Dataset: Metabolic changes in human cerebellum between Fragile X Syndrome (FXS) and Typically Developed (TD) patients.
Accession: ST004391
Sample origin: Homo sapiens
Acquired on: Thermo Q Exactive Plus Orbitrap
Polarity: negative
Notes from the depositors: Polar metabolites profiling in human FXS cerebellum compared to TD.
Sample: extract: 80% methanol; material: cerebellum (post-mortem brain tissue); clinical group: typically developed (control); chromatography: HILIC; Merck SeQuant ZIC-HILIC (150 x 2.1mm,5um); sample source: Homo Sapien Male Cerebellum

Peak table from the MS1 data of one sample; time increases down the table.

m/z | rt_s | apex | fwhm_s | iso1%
429.957 | 500 | 1.2e5 | 10 | -
124.002 | 500 | 8.1e4 | 7 | -
83.013 | 500 | 6.4e4 | 16 | -
167.996 | 500 | 5.7e4 | 12 | -
358.047 | 500 | 3.7e4 | 9 | -
97.039 | 500 | 3.7e4 | 45 | -
325.996 | 500 | 3.3e4 | 17 | -
475.937 | 500 | 2.9e4 | 6 | -
197.937 | 500 | 2.8e4 | 13 | -
171.946 | 500 | 2.8e4 | 16 | -
554.972 | 500 | 2.7e4 | 10 | -
433.974 | 500 | 2.3e4 | 14 | -
430.954 | 500 | 5.8e4 | 11 | -
543.016 | 500 | 2.9e4 | 12 | -
236.005 | 501 | 2.0e5 | 26 | 7
272.956 | 501 | 1.2e5 | 13 | -
124.010 | 501 | 9.1e4 | 13 | -
253.031 | 501 | 4.0e4 | 28 | -
137.060 | 501 | 3.8e4 | 78 | -
257.940 | 501 | 3.6e4 | 10 | -
293.052 | 501 | 3.2e4 | 10 | -
275.089 | 501 | 2.2e4 | 13 | -
285.073 | 502 | 3.2e4 | 12 | 11
370.929 | 502 | 3.0e4 | 17 | -
145.050 | 503 | 1.7e5 | 7 | -
101.060 | 503 | 1.6e5 | 81 | -
131.034 | 503 | 9.9e4 | 14 | -
122.035 | 503 | 9.6e4 | 6 | -
76.969 | 503 | 8.6e4 | 149 | -
162.957 | 503 | 6.6e4 | 120 | -
150.066 | 503 | 6.1e4 | 16 | -
189.077 | 503 | 6.0e4 | 7 | -
137.035 | 503 | 4.8e4 | 16 | -
241.917 | 503 | 3.7e4 | 16 | -
93.000 | 503 | 3.3e4 | 20 | -
321.014 | 503 | 3.1e4 | 13 | -
169.086 | 503 | 3.0e4 | 20 | -
115.050 | 503 | 2.4e4 | 6 | -
214.048 | 503 | 2.4e4 | 7 | -
290.945 | 503 | 2.2e5 | 20 | -
335.943 | 503 | 4.2e4 | 20 | -
132.056 | 504 | 2.2e5 | 7 | -
466.124 | 504 | 1.7e5 | 8 | 15
291.953 | 504 | 1.5e5 | 21 | -
148.051 | 504 | 1.1e5 | 7 | -
134.035 | 504 | 1.1e5 | 7 | -
157.051 | 504 | 1.0e5 | 7 | -
91.029 | 504 | 8.6e4 | 7 | -
130.040 | 504 | 8.0e4 | 6 | -
186.078 | 504 | 8.0e4 | 6 | -
163.062 | 504 | 7.8e4 | 15 | -
159.066 | 504 | 7.7e4 | 13 | -
118.040 | 504 | 7.1e4 | 9 | -
120.056 | 504 | 7.0e4 | 15 | -
121.051 | 504 | 6.6e4 | 7 | -
163.999 | 504 | 6.0e4 | 17 | -
175.062 | 504 | 5.7e4 | 7 | -
105.045 | 504 | 5.6e4 | 9 | -
162.066 | 504 | 4.9e4 | 9 | -
173.046 | 504 | 4.4e4 | 6 | -
144.056 | 504 | 3.6e4 | 6 | -
108.019 | 504 | 3.2e4 | 6 | -
317.993 | 504 | 3.1e4 | 9 | -
172.105 | 504 | 2.9e4 | 16 | -
314.041 | 504 | 2.5e4 | 9 | -
228.089 | 504 | 2.5e4 | 6 | -
138.019 | 504 | 2.3e4 | 9 | -
225.089 | 504 | 2.3e4 | 15 | -
113.034 | 506 | 9.3e4 | 20 | -
204.976 | 506 | 7.5e4 | 15 | -
278.043 | 506 | 5.8e4 | 7 | -
255.932 | 506 | 5.1e4 | 8 | -
308.956 | 506 | 4.6e4 | 11 | -
206.971 | 506 | 3.6e4 | 14 | -
313.071 | 506 | 3.4e4 | 7 | -
155.070 | 506 | 2.4e4 | 17 | -
230.971 | 506 | 2.4e4 | 6 | -
273.943 | 506 | 1.5e5 | 13 | -
364.089 | 506 | 5.2e4 | 10 | 11
263.925 | 506 | 4.3e4 | 10 | -
299.098 | 506 | 2.7e4 | 10 | -
208.984 | 507 | 1.1e5 | 9 | -
236.870 | 507 | 7.3e4 | 19 | -
272.935 | 507 | 5.7e4 | 8 | 8
312.937 | 507 | 5.0e4 | 13 | -
353.073 | 507 | 2.7e4 | 9 | -
335.053 | 507 | 2.7e4 | 10 | -
237.871 | 509 | 1.3e5 | 19 | -
341.109 | 509 | 1.3e5 | 16 | -
188.046 | 509 | 6.7e4 | 7 | -
153.027 | 509 | 5.4e4 | 12 | -
118.932 | 509 | 4.5e4 | 28 | -
682.129 | 509 | 4.5e4 | 12 | -
96.976 | 509 | 3.7e4 | 25 | -
270.979 | 509 | 3.4e4 | 6 | -
116.932 | 509 | 3.4e4 | 15 | -
122.024 | 509 | 2.7e4 | 15 | -
144.066 | 510 | 2.0e5 | 7 | 8
234.872 | 510 | 1.2e5 | 19 | -
146.965 | 510 | 1.0e5 | 6 | -
